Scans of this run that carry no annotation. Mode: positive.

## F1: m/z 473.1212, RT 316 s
strong (>30%): 145.035 206.936 321.082 356.903 395.096 430.079 431.056 431.082 432.082 433.086 434.090
medium (5-30%): 164.997 249.182 433.130

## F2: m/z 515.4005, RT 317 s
strong (>30%): 98.917 114.875 129.901 133.036 143.015 159.106 199.092 257.133 261.148 261.183 281.090 315.115 359.226 403.831

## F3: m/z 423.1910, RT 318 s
strong (>30%): 423.195
medium (5-30%): 135.078 157.991 201.040 203.111 205.869 233.832 252.163 252.995 288.791 309.032 313.228 332.934 421.287

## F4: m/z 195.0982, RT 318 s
strong (>30%): 95.051 105.061 121.026 134.058 138.963 141.844
medium (5-30%): 52.953 122.034 122.890 126.903 149.060 167.061 168.071 174.963

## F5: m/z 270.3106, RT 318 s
strong (>30%): 111.084 123.087 123.113 149.132 152.154 158.189 159.061 165.060 166.072 169.048 196.112 212.148 216.035 222.134

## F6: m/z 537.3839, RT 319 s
strong (>30%): 149.056 187.839 194.016 197.100 234.158 247.165 259.898 279.098 279.145 283.156 291.162 382.147 405.272 509.911

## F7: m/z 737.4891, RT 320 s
strong (>30%): 737.495
medium (5-30%): 179.942 213.117 385.149 410.885 475.695 491.783 495.223 543.950 588.953 614.531 652.795 662.452 725.230

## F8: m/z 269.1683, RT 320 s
strong (>30%): 107.083 109.108 111.080 121.066 134.107 135.073 137.098 149.132 151.149 158.195 167.141 195.135 210.998 228.121

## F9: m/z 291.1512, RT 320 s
strong (>30%): 119.016 134.944 160.130 170.007 177.036 198.926 219.062 225.053 226.070 229.151 261.988 269.921 271.126 289.156

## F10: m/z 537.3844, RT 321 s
strong (>30%): 537.386
medium (5-30%): 184.177 211.088 216.126 228.952 228.973 274.054 291.153 356.854 399.917 405.878 411.487 446.916 447.830

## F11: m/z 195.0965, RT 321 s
strong (>30%): 105.067 121.029 122.948 143.942 149.055 150.057 165.066 184.053
medium (5-30%): 151.061 162.100

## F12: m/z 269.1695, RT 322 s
strong (>30%): 88.119 119.083 120.085 125.096 135.077 137.094 149.134 151.149 153.092 159.018 163.082 167.146 180.074 181.102

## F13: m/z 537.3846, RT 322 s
strong (>30%): 537.389
medium (5-30%): 167.115 169.084 174.965 291.164 304.949 327.358 333.163 349.362 369.216 408.850 410.820 413.269 417.053

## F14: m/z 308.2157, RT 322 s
strong (>30%): 137.060
medium (5-30%): 50.000 122.038 134.946 137.084 140.097 149.052 197.080 209.152 250.049 262.124 275.007 292.295 306.170

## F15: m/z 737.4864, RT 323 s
strong (>30%): 737.494
medium (5-30%): 158.958 215.106 243.965 275.198 292.912 332.150 345.153 410.333 435.943 469.349 469.832 614.374 659.495

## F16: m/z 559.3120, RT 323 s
strong (>30%): 150.946 176.089 210.051 224.794 238.946 291.157 301.110 323.015 336.861 362.857 384.903 399.324 400.140 545.186

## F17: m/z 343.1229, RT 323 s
strong (>30%): 210.088 226.087 254.078 255.087 287.081 301.080
medium (5-30%): 167.065 168.082 182.091 208.075 209.083 253.073 256.086 284.077

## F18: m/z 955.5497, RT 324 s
strong (>30%): 537.392 538.394
medium (5-30%): 343.126 437.195 441.162 539.395
weak (<5%): 206.812 296.286 301.082 357.038 438.184 442.155 480.116 505.982

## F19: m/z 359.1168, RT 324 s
strong (>30%): 62.928 168.089 180.078 183.098 208.079 209.085 226.078 241.067 253.066 254.069 255.086 283.062 284.079 287.074

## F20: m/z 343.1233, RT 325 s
strong (>30%): 168.081 182.095 210.089 212.073 226.085 254.081 255.086 284.079 287.079 301.079
medium (5-30%): 180.082 181.087 208.074 283.067

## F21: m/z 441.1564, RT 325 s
strong (>30%): 209.068 254.089 285.059 287.079 301.079 302.079 323.032 339.024 343.128 357.034 375.044 399.113 400.099
medium (5-30%): 284.072

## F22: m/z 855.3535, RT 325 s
strong (>30%): 441.162
medium (5-30%): 343.126 437.192 438.195 442.164
weak (<5%): 301.080 302.086 303.116 344.127 379.102 399.114 439.194 533.182

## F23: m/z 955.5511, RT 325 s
strong (>30%): 537.393 538.394
medium (5-30%): 343.127 441.160 442.170 539.391
weak (<5%): 172.988 399.097 437.189 475.096 489.270 503.138 538.018 540.390

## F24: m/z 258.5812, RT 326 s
strong (>30%): 95.085 115.005 133.016 151.024 155.022 165.068 168.078 209.083 210.089 212.066 226.086 240.104 254.079 254.107

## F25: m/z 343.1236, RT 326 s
strong (>30%): 168.079 182.096 210.090 226.085 241.069 254.080 255.086 287.075 301.081
medium (5-30%): 180.081 198.088 208.074 212.068 253.071

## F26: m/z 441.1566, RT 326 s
strong (>30%): 210.091 287.081 301.078 343.131 441.160
medium (5-30%): 115.010 241.054 257.053 283.076 302.080 308.039 341.052 357.039 359.020

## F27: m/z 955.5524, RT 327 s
strong (>30%): 537.390
medium (5-30%): 441.161 442.164 538.395 539.392
weak (<5%): 120.985 174.989 234.097 288.030 315.701 486.741 535.386 540.392 541.219

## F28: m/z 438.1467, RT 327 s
strong (>30%): 127.896 133.020 160.074 230.922 255.086 283.065 283.089 284.076 285.065 300.057 301.080 302.076 303.090 343.126

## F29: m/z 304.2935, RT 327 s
strong (>30%): 91.055 212.237
medium (5-30%): 53.042 142.064 148.976 157.088 196.106 213.230 242.187 244.164 244.204 249.103 263.146 263.898

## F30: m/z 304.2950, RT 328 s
strong (>30%): 91.052 212.238 304.295
medium (5-30%): 93.077 105.938 107.049 115.003 131.017 147.039 202.165 242.156 257.961 263.068 301.085

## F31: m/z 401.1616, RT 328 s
strong (>30%): 168.079 183.107 210.090 212.068 226.085 254.123
medium (5-30%): 134.831 154.075 162.092 187.092 227.091 255.124 272.095 284.091

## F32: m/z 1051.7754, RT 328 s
strong (>30%): 537.392 538.397
medium (5-30%): 341.112 390.236 418.896 439.216 537.303 538.625 539.387 540.404 832.823 883.924 927.953 1007.210

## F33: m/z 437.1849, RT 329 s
strong (>30%): 89.998 105.071 123.120 129.978 134.074 135.074 140.909 215.901 256.955 261.077 265.080 303.117 317.153 350.870

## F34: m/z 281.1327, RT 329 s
strong (>30%): 95.050 105.070 106.077 133.067 184.115 250.156
medium (5-30%): 50.990 103.052 104.047 105.096 152.036 201.924 238.162 273.076

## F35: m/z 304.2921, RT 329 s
strong (>30%): 92.052 110.975 116.966 160.114 164.986 168.996 194.912 207.904 212.233 213.235 244.174 258.223 287.132 302.285

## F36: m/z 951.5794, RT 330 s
strong (>30%): 437.193 438.198
medium (5-30%): 119.085 133.064 148.004 176.110 352.857 389.760 435.183 437.260 439.197 537.392 538.388 538.395

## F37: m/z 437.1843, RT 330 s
strong (>30%): 105.068 129.085 284.179 293.061 306.117 320.138 320.858 322.028 330.990 335.171 344.062 346.118 366.971 395.190

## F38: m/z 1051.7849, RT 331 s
strong (>30%): 537.389 538.398
medium (5-30%): 48.060 180.854 393.743 432.505 537.460 539.391 540.357 540.432
weak (<5%): 325.290 460.482 512.558 942.201

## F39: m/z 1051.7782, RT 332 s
strong (>30%): 537.393 538.396
medium (5-30%): 177.009 195.040 323.154 354.181 442.931 498.924 539.388 691.366 731.353 833.569 843.708 920.377

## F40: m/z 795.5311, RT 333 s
strong (>30%): 795.534
medium (5-30%): 133.977 285.156 323.157 391.066 392.050 437.174 474.173 537.392 611.663 662.186 715.076 722.038 763.648

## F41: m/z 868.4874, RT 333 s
strong (>30%): 537.392 538.397
medium (5-30%): 539.395
weak (<5%): 184.080 196.114 353.735 395.451 415.196 458.182 509.214 522.687 538.042 540.395 712.905

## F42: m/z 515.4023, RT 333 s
strong (>30%): 119.011 143.017
medium (5-30%): 117.016 135.043 181.110 258.139 284.964 326.896 327.836 334.228 350.035 370.015 390.058 445.230

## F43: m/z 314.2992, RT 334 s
strong (>30%): 55.965 96.941 106.851 121.077 141.006 146.094 154.015 187.048 197.083 200.106 208.076 210.126 260.049 269.920

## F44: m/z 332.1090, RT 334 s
strong (>30%): 95.051 123.045 130.073 137.051 151.073 152.070 154.014 156.015 169.032 179.072 195.073 212.071 231.039 276.056

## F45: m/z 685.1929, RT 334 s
strong (>30%): 354.100 355.101 356.096
medium (5-30%): 92.992 175.991 198.082 237.143 291.057 313.195 316.044 353.118 356.812 357.099 587.750

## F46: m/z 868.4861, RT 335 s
strong (>30%): 537.391 538.393
medium (5-30%): 537.266 539.398
weak (<5%): 310.191 326.702 342.200 417.003 438.419 468.447 470.306 474.988 529.214 614.777

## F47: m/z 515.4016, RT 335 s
strong (>30%): 89.007 101.006 115.022 133.061 143.014 145.040 169.999 179.030 231.092 314.956 356.947 362.292 386.901 407.193

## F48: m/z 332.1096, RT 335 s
strong (>30%): 154.018
medium (5-30%): 44.972 123.040 123.111 124.089 126.008 128.013 161.103 169.045 179.104 202.958 211.090 212.072 232.027

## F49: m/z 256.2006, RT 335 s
strong (>30%): 90.020 134.025 170.098 171.104 172.110 181.102 184.112 185.107 216.946 241.150
medium (5-30%): 135.075 152.055 156.082 232.956

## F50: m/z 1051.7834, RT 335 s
strong (>30%): 537.392 538.396
medium (5-30%): 540.405
weak (<5%): 130.059 307.896 328.337 385.176 421.899 435.511 529.645 537.773 541.418 753.036 857.879

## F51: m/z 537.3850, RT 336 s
strong (>30%): 537.391
medium (5-30%): 45.922 137.086 160.954 195.950 208.010 246.959 252.093 271.181 300.198 304.205 385.188 416.370 535.290

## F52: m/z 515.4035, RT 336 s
strong (>30%): 89.005 105.001 115.023 135.020 143.017 144.026 179.030 213.073 228.924 273.174 276.004 335.853 368.448 373.900

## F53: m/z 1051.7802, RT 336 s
strong (>30%): 537.391 538.392
medium (5-30%): 129.053 539.399
weak (<5%): 329.215 364.953 385.868 450.301 450.876 474.841 536.896 540.409 838.582 1005.927

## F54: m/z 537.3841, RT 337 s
strong (>30%): 141.829 194.030 199.058 215.851 269.947 295.975 297.878 331.204 370.192 378.216 496.220 520.705 534.319 535.371

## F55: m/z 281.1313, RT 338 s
strong (>30%): 64.920 101.951 105.071 121.029 133.063 134.062 149.022 179.115 183.004 194.091 200.107 214.913 216.855 251.155

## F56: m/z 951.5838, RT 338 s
strong (>30%): 437.189 438.197 537.389
medium (5-30%): 134.048 163.112 374.220 435.455 439.197 513.216 537.453 538.395 539.317 539.409 778.260

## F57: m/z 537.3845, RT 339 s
strong (>30%): 537.390
medium (5-30%): 144.968 145.105 207.061 234.984 254.974 281.103 283.133 285.875 304.035 332.186 348.990 401.921 410.155

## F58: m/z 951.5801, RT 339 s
strong (>30%): 437.197 438.194 537.392 538.393
medium (5-30%): 234.996 267.288 373.816 436.163 437.277 438.321 439.194 537.830 685.440 728.062

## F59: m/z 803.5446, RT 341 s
strong (>30%): 537.390 538.400
medium (5-30%): 193.052 289.150 305.195 394.877 500.472 502.933 517.223 537.276 538.509 539.379 787.471 800.719

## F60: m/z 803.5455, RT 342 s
strong (>30%): 537.393 538.397
medium (5-30%): 539.390
weak (<5%): 106.885 172.915 273.142 289.146 317.036 373.766 433.822 478.117 536.852 537.235 801.446

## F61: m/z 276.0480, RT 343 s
strong (>30%): 60.064 101.000 106.069 116.943 123.044 131.083 154.016 156.017 168.952 177.054 178.926 182.904 187.098 242.894

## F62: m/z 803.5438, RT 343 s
strong (>30%): 537.391 538.394
medium (5-30%): 123.122 234.999 248.164 281.704 457.931 498.430 521.164 537.087 539.401 554.398 650.565 753.343

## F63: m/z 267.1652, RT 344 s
strong (>30%): 76.879 95.087 98.985 100.990 163.049 184.115 239.121 255.120
medium (5-30%): 64.036 120.084 122.060 165.068 196.109 238.134

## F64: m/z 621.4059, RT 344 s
strong (>30%): 621.415
medium (5-30%): 244.958 291.160 297.181 299.182 374.155 406.691 513.414 517.943 539.354 577.329 580.276 592.989 619.371

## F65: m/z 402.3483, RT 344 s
strong (>30%): 283.264
medium (5-30%): 95.084 137.084 143.086 175.079 190.190 202.108 225.029 270.068 284.264 285.260 355.085 373.089 400.346

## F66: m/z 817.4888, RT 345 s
strong (>30%): 537.396 538.398 539.396
medium (5-30%): 125.098 211.007 291.921 304.087 369.217 490.900 511.337 532.870 535.128 634.917 734.715

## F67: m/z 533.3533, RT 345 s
strong (>30%): 104.999 385.157 533.359
medium (5-30%): 70.022 115.026 143.022 214.158 275.122 276.861 289.139 307.885 325.261 369.086 464.544

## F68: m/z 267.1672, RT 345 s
strong (>30%): 98.984
medium (5-30%): 64.006 74.030 99.945 135.011 153.021 181.084 184.085 192.061 198.126 221.144 240.116 251.001 267.171

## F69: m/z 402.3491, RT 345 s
strong (>30%): 102.097 123.118 206.944 213.027 216.984 233.087 245.064 255.145 283.251 284.263 314.070 317.192 339.932 358.101

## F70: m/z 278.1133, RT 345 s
strong (>30%): 97.994 105.071 141.069 145.105 153.068 154.015 155.079 169.011 183.073 199.105 203.130 214.056 234.115 246.280

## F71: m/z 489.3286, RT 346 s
strong (>30%): 234.006 240.091 255.989 275.089 285.889 308.881 314.786 327.156 330.965 377.249 391.471 392.839 438.198 484.036

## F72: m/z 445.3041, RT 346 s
strong (>30%): 95.083 178.990 217.081 222.795 224.883 225.116 225.959 226.150 253.013 285.260 295.243 301.935 305.171 349.191

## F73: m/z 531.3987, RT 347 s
strong (>30%): 105.001 105.999 143.017 162.914 200.138 225.143 234.094 235.155 313.922 322.825 376.032 377.987 379.839 419.817

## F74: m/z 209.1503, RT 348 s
strong (>30%): 135.085 149.133 179.106 209.153
medium (5-30%): 85.914 107.084 109.110 119.055 119.081 131.085 150.118 151.114 194.120 206.861

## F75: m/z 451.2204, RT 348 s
strong (>30%): 59.896 150.096 172.097 185.921 198.954 284.142 326.030 342.878 344.927 451.226
medium (5-30%): 185.107 195.082 293.085 341.233

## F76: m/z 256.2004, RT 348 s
strong (>30%): 171.104 184.111 256.204
medium (5-30%): 83.080 112.929 134.941 144.081 157.096 159.096 170.093 172.109 214.147 217.116 228.169

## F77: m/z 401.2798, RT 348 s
strong (>30%): 105.075 117.068 128.986 133.064 148.074 200.885 201.102 216.987 230.947 235.134 284.689 323.236 348.020 399.057

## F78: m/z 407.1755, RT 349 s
strong (>30%): 76.965 98.976 134.053 134.069 224.170 249.009 263.127 281.143 301.147 305.167 363.255 385.079 405.172 407.174

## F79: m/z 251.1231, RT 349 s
strong (>30%): 105.070 133.065
medium (5-30%): 89.979 96.100 98.978 106.073 109.100 123.079 123.113 134.004 134.069 162.092 217.052 223.134

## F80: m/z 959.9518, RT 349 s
strong (>30%): 217.274 346.114 407.196 408.191 414.897 604.776 610.108 623.822 729.013
medium (5-30%): 192.955 243.959 537.392 591.690 697.851

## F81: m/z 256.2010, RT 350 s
strong (>30%): 141.058 145.100 147.066 152.982 169.087 171.105 172.113 184.109 197.122 210.908 216.943 225.137
medium (5-30%): 170.079 173.111

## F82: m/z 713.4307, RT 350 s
strong (>30%): 109.108 119.085 213.012 215.062 346.329 365.051 381.692 407.186 408.202 448.133 463.241 510.802 595.254 713.437

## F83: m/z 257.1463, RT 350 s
strong (>30%): 86.021 129.067 134.057 156.082 170.095 171.103 172.102 173.096 184.111 185.115 187.880 196.114 224.164 255.167

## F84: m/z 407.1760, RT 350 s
strong (>30%): 131.071 133.064 146.993 179.102 224.134 254.993 272.146 284.695 286.191 294.135 303.074 305.790 341.954 355.141

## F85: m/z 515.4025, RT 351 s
strong (>30%): 116.026 143.015 144.022 273.938 380.235
medium (5-30%): 110.058 173.085 204.184 219.065 288.161 367.173 377.817 389.744 458.306

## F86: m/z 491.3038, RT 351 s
strong (>30%): 257.149 258.151 275.161
medium (5-30%): 239.130 241.163 273.010 273.151 279.098 327.170 328.734 371.223 372.163 381.217 387.853

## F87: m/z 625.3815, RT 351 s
strong (>30%): 625.388
medium (5-30%): 58.043 60.903 96.057 111.006 179.102 202.079 210.117 221.043 253.016 303.133 365.146 386.177 622.406

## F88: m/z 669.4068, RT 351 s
strong (>30%): 133.061 148.942 177.110 254.977 293.119 321.217 335.160 369.185 409.071 434.207 440.898 463.271 504.080 537.389

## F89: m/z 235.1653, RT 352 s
strong (>30%): 179.105
medium (5-30%): 91.049 95.048 105.067 107.047 108.050 116.059 119.049 123.076 135.048 159.116 180.109 191.116 205.132

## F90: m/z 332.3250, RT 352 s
strong (>30%): 91.052 240.269 332.327
medium (5-30%): 117.072 118.873 127.013 130.978 134.955 140.911 160.094 185.086 241.079 263.110 315.266

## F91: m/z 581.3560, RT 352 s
strong (>30%): 140.078 171.064 172.029 199.209 219.009 242.963 282.162 306.894 350.199 353.144 410.126 432.703 508.043 546.417

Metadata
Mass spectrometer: maXis
Study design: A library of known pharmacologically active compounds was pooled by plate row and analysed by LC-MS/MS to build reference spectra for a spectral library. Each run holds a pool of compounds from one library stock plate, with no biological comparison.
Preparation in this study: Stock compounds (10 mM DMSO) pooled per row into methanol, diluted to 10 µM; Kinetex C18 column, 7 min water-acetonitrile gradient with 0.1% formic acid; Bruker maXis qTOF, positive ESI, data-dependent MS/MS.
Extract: methanol
Dose: 10 µM
Run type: standard
Data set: NIH Pharmacologically Active Library
Accession: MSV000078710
